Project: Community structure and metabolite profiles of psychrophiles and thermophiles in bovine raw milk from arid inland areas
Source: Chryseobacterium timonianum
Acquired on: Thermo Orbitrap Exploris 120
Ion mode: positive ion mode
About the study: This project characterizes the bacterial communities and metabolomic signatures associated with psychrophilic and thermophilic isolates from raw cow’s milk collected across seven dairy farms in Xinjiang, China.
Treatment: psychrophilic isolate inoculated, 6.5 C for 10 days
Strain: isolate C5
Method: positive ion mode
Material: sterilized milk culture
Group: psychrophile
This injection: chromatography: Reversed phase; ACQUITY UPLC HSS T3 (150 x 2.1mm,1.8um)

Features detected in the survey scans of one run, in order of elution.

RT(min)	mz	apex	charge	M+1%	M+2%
6.93	286.275	2.0e5	-	-	-
6.93	880.750	1.9e5	-	-	-
6.93	617.428	1.9e5	-	-	-
6.93	728.468	1.8e5	-	-	-
6.93	468.391	1.8e5	-	-	-
6.93	800.619	1.6e5	-	-	-
6.93	183.989	1.5e5	-	-	-
6.93	537.537	1.5e5	-	-	-
6.93	759.426	1.4e5	-	-	-
6.93	463.096	1.4e5	-	-	-
6.93	139.964	1.2e5	-	-	-
6.93	633.340	1.2e5	-	-	-
6.93	311.127	3.7e5	-	-	-
6.93	722.508	3.4e5	-	-	-
6.93	536.359	3.2e5	-	-	-
6.93	766.533	2.3e5	-	-	-
6.93	280.099	1.8e5	-	-	-
6.93	772.527	1.5e5	-	-	-
6.94	455.320	3.7e5	-	-	-
6.94	111.522	2.8e5	-	-	-
6.94	455.353	2.3e5	-	-	-
6.94	862.628	2.2e5	-	-	-
6.94	438.380	2.1e5	-	-	-
6.94	403.136	1.9e5	-	-	-
6.94	144.986	1.2e5	-	-	-
6.94	696.467	3.1e5	-	-	-
6.94	533.419	2.6e5	-	-	-
6.94	782.757	2.3e5	-	-	-
6.94	383.222	2.3e5	-	-	-
6.94	840.207	2.1e5	-	-	-
6.94	368.223	2.0e5	-	-	-
6.94	790.572	1.9e5	-	-	-
6.94	113.017	1.5e5	-	-	-
6.94	334.312	1.3e5	-	-	-
6.94	137.988	1.1e5	-	-	-
6.95	508.583	3.0e5	-	-	-
6.95	691.512	2.7e5	-	-	-
6.95	787.538	2.7e5	-	-	-
6.95	443.184	2.6e5	-	-	-
6.95	683.435	2.2e5	-	-	-
